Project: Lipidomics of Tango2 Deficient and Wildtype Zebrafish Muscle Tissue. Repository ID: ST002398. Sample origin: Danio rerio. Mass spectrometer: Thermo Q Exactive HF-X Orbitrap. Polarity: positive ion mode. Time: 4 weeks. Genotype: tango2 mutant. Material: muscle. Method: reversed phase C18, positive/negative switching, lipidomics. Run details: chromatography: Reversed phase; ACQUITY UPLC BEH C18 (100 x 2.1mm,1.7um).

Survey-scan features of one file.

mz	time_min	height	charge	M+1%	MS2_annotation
906.8502	16.08	2.3e8	1	63	TG 54:1, C57H108O6 [M+NH4]+
605.5514	16.08	9.9e7	1	43	C39H73O4+
958.8817	16.08	7.8e7	1	65	TG 58:3, C61H112O6 [M+NH4]+
911.8053	16.08	3.3e7	1	59
880.8344	16.11	7.6e7	1	63	TG 52:0, C55H106O6 [M+NH4]+
607.5668	16.11	6.6e7	1	41
579.5357	16.11	4.5e7	1	43	C37H71O4+
984.8965	16.15	3.1e7	1	66	C63H118NO6+
920.8663	16.29	3.6e7	1	64	TG 55:1, C58H110O6 [M+NH4]+
946.8819	16.34	3.1e7	1	66	TG 57:2, C60H112O6 [M+NH4]+
894.8505	16.34	2.6e7	1	64	TG 53:0, C56H108O6 [M+NH4]+
961.9007	16.48	2.5e7	1	40
934.8815	16.52	5.4e7	1	69
986.9133	16.52	2.4e7	1	69	TG 60:3, C63H116O6 [M+NH4]+
960.8974	16.55	3.9e7	-	-	TG 58:2, C61H114O6 [M+NH4]+
908.8658	16.57	4.7e7	1	63	TG 54:0, C57H110O6 [M+NH4]+
962.9129	17.02	2.4e7	1	70	TG 58:1, C61H116O6 [M+NH4]+
760.5859	18.11	3.1e7	-	-	PC 34:1, C42H82NO8P [M+H]+
